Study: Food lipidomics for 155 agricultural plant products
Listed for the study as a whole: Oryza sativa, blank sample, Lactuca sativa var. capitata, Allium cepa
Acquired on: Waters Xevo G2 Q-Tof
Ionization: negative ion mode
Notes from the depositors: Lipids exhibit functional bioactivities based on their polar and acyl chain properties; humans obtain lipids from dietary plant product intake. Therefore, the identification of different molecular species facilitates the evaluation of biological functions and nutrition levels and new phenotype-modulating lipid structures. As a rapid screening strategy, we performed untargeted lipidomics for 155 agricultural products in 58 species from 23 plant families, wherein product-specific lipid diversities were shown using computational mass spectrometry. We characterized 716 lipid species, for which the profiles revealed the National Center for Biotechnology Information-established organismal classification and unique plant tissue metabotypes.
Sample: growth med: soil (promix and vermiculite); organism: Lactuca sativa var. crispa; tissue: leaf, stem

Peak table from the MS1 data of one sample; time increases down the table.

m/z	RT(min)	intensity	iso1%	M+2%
688.601	5.86	2.9e2	-	-
953.521	5.86	2.4e2	-	-
1139.834	5.86	2.3e2	-	-
772.658	5.86	2.2e2	47	-
828.577	5.86	2.0e2	-	-
770.659	5.86	1.6e2	-	-
766.672	5.87	6.0e2	-	-
767.647	5.87	5.9e2	-	-
796.620	5.87	4.1e2	-	-
670.461	5.87	3.3e2	-	-
840.579	5.88	5.8e2	-	-
890.686	5.88	4.4e2	-	-
874.643	5.88	3.4e2	-	-
748.642	5.88	2.6e2	-	-
849.629	5.88	1.8e2	-	-
672.475	5.88	4.8e2	-	-
847.621	5.88	3.9e2	-	-
937.537	5.88	7.0e2	69	-
912.676	5.88	6.7e2	-	-
548.481	5.88	6.0e2	-	-
797.613	5.88	5.4e2	-	-
694.458	5.88	3.6e2	-	-
735.546	5.89	4.6e2	-	-
194.075	5.89	2.2e2	-	-
952.552	5.89	1.7e2	-	-
158.975	5.90	6.6e2	-	-
898.671	5.90	3.2e2	-	-
855.630	5.90	3.0e2	-	-
696.474	5.91	4.7e2	-	-
736.646	5.91	2.5e2	-	-
749.657	5.92	5.6e2	-	-
763.609	5.92	4.9e2	-	-
734.639	5.92	2.6e2	-	-
758.640	5.93	6.6e2	-	-
854.623	5.93	4.8e2	-	-
100.932	5.93	4.5e2	-	-
724.645	5.93	3.9e2	-	-
124.049	5.93	2.8e2	-	-
811.634	5.93	1.7e2	-	-
876.662	5.94	6.5e2	-	-
748.665	5.94	4.6e2	-	-
792.609	5.94	3.6e2	-	-
174.953	5.94	2.0e2	-	-
814.570	5.94	1.8e2	-	-
703.601	5.96	5.2e2	-	-
951.532	5.96	2.4e2	-	-
798.590	5.96	1.6e2	-	-
844.596	5.97	4.4e2	-	-
320.717	5.97	4.3e2	-	-
935.629	5.97	3.5e2	-	-
899.677	5.97	2.5e2	-	-
852.644	5.98	4.1e2	-	-
651.508	5.98	3.2e2	-	-
926.687	5.98	2.2e2	91	-
747.484	6.00	7.2e2	-	-
894.620	6.00	4.5e2	-	-
1054.772	6.00	3.5e2	-	-
983.736	6.02	4.6e2	86	-
924.595	6.02	3.9e2	-	-
926.585	6.02	3.7e2	-	-
697.487	6.02	2.6e2	-	-
799.624	6.02	2.1e2	-	-
853.658	6.03	2.7e2	-	-
901.684	6.04	4.7e2	-	-
838.630	6.04	2.3e2	-	-
625.543	6.04	2.3e2	-	-
137.033	6.06	1.8e2	-	-
766.629	6.06	1.8e2	-	-
847.637	6.07	4.5e2	-	-
1075.731	6.07	2.0e2	-	-
124.050	6.08	3.7e2	-	-
672.473	6.09	3.6e2	-	-
142.883	6.09	2.4e2	-	-
137.011	6.09	1.7e2	-	-
1076.756	6.10	1.6e2	-	-
732.635	6.12	3.3e2	-	-
697.480	6.12	2.9e2	58	-
751.659	6.13	2.9e2	-	-
705.620	6.13	2.4e2	-	-
599.529	6.13	3.9e2	-	-
872.561	6.13	3.6e2	-	-
742.642	6.13	3.2e2	-	-
939.527	6.13	2.0e2	-	-
197.810	6.14	3.1e2	-	-
912.677	6.14	2.3e2	63	-
1057.740	6.14	2.0e2	-	-
955.743	6.14	1.9e2	-	-
883.666	6.14	7.4e2	-	-
873.675	6.14	4.8e2	62	-
187.943	6.14	2.1e2	-	-
842.600	6.15	5.8e2	-	-
505.466	6.16	5.1e2	-	-
759.651	6.16	3.2e2	-	-
952.517	6.16	2.6e2	-	-
652.521	6.16	1.9e2	-	-
1005.751	6.17	5.0e2	-	-
898.684	6.17	4.6e2	-	-
741.644	6.17	2.5e2	-	-
900.688	6.18	5.6e2	-	-
838.624	6.18	2.1e2	-	-
792.695	6.19	4.4e2	-	-
795.659	6.19	1.7e2	-	-
843.595	6.20	3.4e2	-	-
672.464	6.20	4.2e2	-	-
793.674	6.20	3.2e2	-	-
1223.850	6.20	2.6e2	54	-
887.664	6.20	2.4e2	-	-
901.663	6.20	2.4e2	-	-
808.606	6.21	4.4e2	-	-
1097.731	6.21	2.3e2	-	-
897.683	6.22	6.2e2	-	-
869.641	6.22	6.0e2	-	-
669.453	6.22	4.9e2	-	-
1032.772	6.22	3.7e2	-	-
807.610	6.22	4.7e2	-	-
1127.729	6.22	4.1e2	-	-
888.675	6.22	3.0e2	-	-
902.675	6.22	2.9e2	-	-
176.842	6.23	6.4e2	-	-
935.703	6.23	3.5e2	49	-
913.680	6.23	2.8e2	-	-
928.692	6.23	2.7e2	-	-
1130.729	6.23	2.4e2	-	-
187.939	6.23	1.9e2	-	-
158.974	6.23	5.6e2	-	-
769.434	6.23	2.9e2	-	-
761.601	6.23	2.5e2	-	-
895.674	6.23	2.4e2	-	-
935.720	6.23	1.8e2	-	-
991.760	6.23	1.6e2	-	-
876.667	6.23	4.2e2	80	-
696.469	6.23	3.6e2	-	-
1004.762	6.23	2.9e2	-	-
944.727	6.24	5.8e2	-	-
601.512	6.24	2.9e2	-	-
1091.704	6.24	1.7e2	-	-
197.813	6.24	4.0e2	-	-
1128.732	6.24	2.7e2	-	-
691.438	6.24	2.3e2	-	-
1093.775	6.24	2.3e2	-	-
853.645	6.24	2.0e2	-	-
966.662	6.24	1.8e2	-	-
1101.758	6.25	4.6e2	62	-
888.657	6.25	4.3e2	-	-
694.450	6.25	3.8e2	-	-
894.656	6.25	2.9e2	-	-
670.460	6.25	2.3e2	-	-
840.552	6.25	1.7e2	-	-
176.846	6.25	7.1e2	-	-
938.541	6.25	5.0e2	62	-
1092.746	6.25	3.6e2	-	-
899.686	6.25	3.1e2	-	-
991.732	6.25	2.2e2	91	-
820.626	6.25	2.1e2	-	-
802.565	6.25	1.7e2	-	-
136.054	6.26	2.3e2	-	-
967.624	6.26	3.4e2	-	-
966.641	6.26	2.2e2	-	-
874.690	6.26	1.9e2	-	-
697.477	6.26	6.8e2	-	-
137.011	6.26	2.8e2	-	-
109.041	6.27	7.2e2	-	-
197.807	6.27	2.9e2	-	-
938.606	6.27	2.4e2	-	-
756.447	6.27	1.7e2	-	-
453.465	6.28	5.0e2	-	-
669.446	6.28	4.6e2	-	-
911.697	6.28	3.5e2	-	-
1056.787	6.28	3.4e2	-	-
106.041	6.28	2.2e2	-	-
842.590	6.28	5.4e2	-	-
912.691	6.28	3.3e2	-	-
875.649	6.29	7.1e2	-	-
862.671	6.29	4.7e2	-	-
868.610	6.29	3.5e2	-	-
197.811	6.29	3.0e2	-	-
968.725	6.29	2.5e2	63	-
535.512	6.29	2.5e2	-	-
691.441	6.29	2.2e2	-	-
938.619	6.29	1.6e2	-	-
871.677	6.30	6.4e2	-	-
158.975	6.30	5.4e2	-	-
144.884	6.30	3.3e2	-	-
906.647	6.30	1.8e2	-	-
148.048	6.30	1.7e2	-	-
1055.783	6.30	6.0e2	-	-
1057.762	6.30	4.6e2	-	-
902.673	6.30	4.2e2	-	-
697.493	6.30	3.3e2	-	-
124.049	6.30	3.0e2	-	-
931.684	6.30	2.8e2	-	-
889.687	6.30	1.8e2	-	-
1058.745	6.31	3.3e2	-	-
939.554	6.31	1.7e2	-	-
477.477	6.31	3.8e2	-	-
134.033	6.31	1.7e2	-	-
669.453	6.31	6.4e2	-	-
142.884	6.31	2.9e2	-	-
673.472	6.31	2.0e2	-	-
1059.772	6.31	1.7e2	-	-
694.458	6.32	3.9e2	-	-
856.594	6.32	2.0e2	-	-
904.657	6.32	5.2e2	-	-
195.813	6.32	3.7e2	-	-
159.976	6.32	1.8e2	-	-
842.601	6.33	4.8e2	-	-
869.634	6.33	2.5e2	-	-
123.056	6.33	1.9e2	-	-
180.839	6.33	6.3e2	-	-
912.662	6.33	4.6e2	-	-
710.661	6.34	4.4e2	-	-
953.513	6.34	1.7e2	-	-
698.483	6.34	1.7e2	-	-
757.687	6.34	2.5e2	-	-
877.676	6.34	2.4e2	-	-
814.546	6.34	2.3e2	-	-
966.644	6.34	1.8e2	-	-
828.649	6.34	6.5e2	-	-
505.463	6.34	2.4e2	-	-
673.473	6.35	3.2e2	-	-
905.663	6.35	2.5e2	-	-
802.554	6.35	2.0e2	-	-
911.705	6.35	7.3e2	88	-
842.592	6.35	6.5e2	-	-
791.407	6.35	3.7e2	-	-
970.741	6.35	2.3e2	-	-
670.443	6.35	2.1e2	-	-
809.617	6.35	2.0e2	-	-
726.664	6.36	5.6e2	42	-
773.669	6.36	5.4e2	-	-
937.532	6.36	3.9e2	-	-
747.648	6.36	5.2e2	-	-
931.672	6.36	4.1e2	-	-
1058.772	6.36	2.8e2	-	-
195.810	6.36	2.6e2	-	-
902.655	6.36	1.7e2	-	-
1083.774	6.37	3.5e2	-	-
199.805	6.37	2.9e2	-	-
828.658	6.37	2.7e2	-	-
485.281	6.37	2.6e2	-	-
575.506	6.38	7.3e2	41	-
808.635	6.38	2.3e2	-	-
758.679	6.38	2.3e2	-	-
843.592	6.38	2.1e2	-	-
840.657	6.38	2.9e2	-	-
901.686	6.38	2.1e2	-	-
912.683	6.38	4.7e2	-	-
591.544	6.38	1.9e2	-	-
669.465	6.39	4.8e2	-	-
1083.791	6.39	2.6e2	-	-
769.438	6.39	2.1e2	-	-
856.608	6.40	2.4e2	-	-
711.676	6.40	1.8e2	-	-
1068.772	6.41	4.4e2	73	-
1441.906	6.41	4.4e2	-	-
692.650	6.41	3.7e2	-	-
852.649	6.41	3.2e2	-	-
1068.758	6.42	4.3e2	76	-
740.678	6.42	2.3e2	-	-
1443.912	6.42	1.9e2	-	-
137.007	6.42	1.6e2	-	-
728.640	6.43	7.4e2	-	-
576.501	6.43	3.8e2	-	-
729.632	6.43	3.5e2	-	-
1091.729	6.44	4.7e2	-	-
755.659	6.44	4.1e2	52	-
699.490	6.44	2.0e2	-	-
107.025	6.44	1.6e2	-	-
551.541	6.45	3.1e2	-	-
730.642	6.45	2.8e2	-	-
142.884	6.46	3.0e2	-	-
826.627	6.46	2.4e2	-	-
1105.653	6.46	1.8e2	-	-
551.548	6.46	4.3e2	-	-
1068.749	6.46	2.2e2	-	-
762.598	6.47	4.6e2	-	-
868.616	6.47	3.2e2	-	-
1557.026	6.47	2.5e2	-	-
928.709	6.47	2.0e2	-	-
937.531	6.47	4.4e2	-	-
1442.919	6.47	3.4e2	-	-
874.679	6.47	2.9e2	-	-
843.612	6.47	2.8e2	-	-
691.440	6.47	2.6e2	-	-
869.598	6.47	1.8e2	-	-
1149.651	6.47	1.6e2	-	-
694.458	6.48	3.6e2	-	-
940.705	6.48	1.9e2	-	-
937.518	6.49	4.7e2	-	-
1129.742	6.49	3.2e2	56	-
157.929	6.49	2.0e2	-	-
842.582	6.49	4.2e2	-	-
909.692	6.49	2.5e2	-	-
697.477	6.49	5.5e2	63	-
951.506	6.49	1.9e2	-	-
109.041	6.50	6.7e2	-	-
144.881	6.50	2.8e2	-	-
1034.774	6.50	2.0e2	-	-
654.567	6.50	6.9e2	-	-
886.686	6.50	6.8e2	-	-
938.541	6.50	3.5e2	-	-
533.495	6.50	3.3e2	-	-
643.539	6.50	3.0e2	-	-
180.841	6.51	6.6e2	-	-
855.674	6.51	6.4e2	-	-
881.675	6.51	3.8e2	-	-
616.548	6.51	6.9e2	-	-
900.694	6.51	6.0e2	-	-
691.427	6.51	5.4e2	-	-
928.719	6.51	2.0e2	-	-
195.813	6.51	1.6e2	-	-
915.691	6.52	4.9e2	-	-
875.657	6.52	4.6e2	-	-
670.454	6.52	3.3e2	-	-
106.040	6.52	3.1e2	-	-
889.683	6.52	2.5e2	-	-
902.679	6.52	1.9e2	-	-
158.975	6.52	7.4e2	-	-
673.464	6.52	2.9e2	-	-
765.621	6.52	2.5e2	-	-
856.688	6.52	1.7e2	-	-
764.596	6.53	7.0e2	-	-
899.695	6.53	6.1e2	-	-
855.663	6.53	5.1e2	-	-
101.934	6.53	4.5e2	-	-
1441.942	6.53	4.4e2	-	-
197.807	6.53	3.3e2	-	-
691.441	6.53	2.1e2	-	-
125.036	6.53	1.7e2	-	-
951.503	6.54	5.2e2	-	-
916.688	6.54	3.4e2	-	-
928.702	6.54	2.7e2	-	-
842.590	6.54	6.0e2	-	-
911.695	6.54	3.2e2	-	-
908.698	6.54	2.5e2	-	-
765.607	6.54	2.0e2	-	-
769.444	6.55	3.5e2	-	-
485.287	6.55	2.3e2	-	-
846.716	6.55	6.3e2	-	-
644.548	6.55	3.0e2	-	-
142.885	6.55	2.4e2	-	-
909.707	6.55	2.4e2	-	-
937.532	6.56	4.0e2	-	-
951.511	6.56	3.5e2	-	-
939.543	6.56	3.2e2	-	-
697.488	6.57	4.0e2	-	-
1058.775	6.57	2.9e2	-	-
643.547	6.57	7.4e2	-	-
887.707	6.57	3.8e2	-	-
655.573	6.57	3.2e2	-	-
699.492	6.57	2.4e2	-	-
929.723	6.58	3.5e2	-	-
1019.782	6.58	2.6e2	-	-
884.675	6.58	1.7e2	-	-
1031.795	6.58	6.3e2	-	-
245.945	6.58	2.3e2	-	-
741.677	6.59	6.2e2	-	-
645.551	6.59	4.2e2	-	-
757.669	6.59	3.7e2	-	-
485.278	6.59	2.4e2	-	-
931.685	6.59	2.4e2	-	-
1059.801	6.59	2.2e2	-	-
101.932	6.59	2.1e2	-	-
1441.915	6.59	3.5e2	-	-
691.443	6.59	3.2e2	-	-
763.609	6.59	2.9e2	-	-
628.565	6.60	3.7e2	-	-
843.607	6.60	3.6e2	-	-
870.624	6.60	7.0e2	-	-
144.883	6.60	3.1e2	-	-
730.642	6.60	3.0e2	-	-
868.591	6.60	2.7e2	36	-
1058.798	6.61	4.8e2	-	-
900.707	6.61	3.8e2	65	-
942.715	6.61	3.2e2	-	-
133.039	6.61	2.3e2	-	-
904.662	6.62	3.1e2	-	-
928.712	6.62	2.9e2	-	-
130.040	6.62	1.9e2	-	-
826.555	6.62	1.6e2	-	-
534.499	6.62	6.5e2	-	-
543.537	6.62	4.0e2	-	-
542.527	6.62	7.3e2	-	-
693.442	6.62	7.2e2	-	-
122.037	6.62	5.5e2	-	-
879.668	6.62	3.7e2	-	-
890.715	6.62	2.0e2	-	-
1057.797	6.63	7.4e2	-	-
691.432	6.63	3.6e2	-	-
618.546	6.63	5.0e2	-	-
868.614	6.63	3.0e2	-	-
150.064	6.63	2.7e2	-	-
617.549	6.64	6.9e2	-	-
869.552	6.64	2.3e2	-	-
144.878	6.64	2.2e2	-	-
697.482	6.64	5.2e2	-	-
1059.801	6.64	3.5e2	-	-
535.500	6.64	2.6e2	-	-
644.549	6.64	1.8e2	-	-
158.973	6.64	5.5e2	-	-
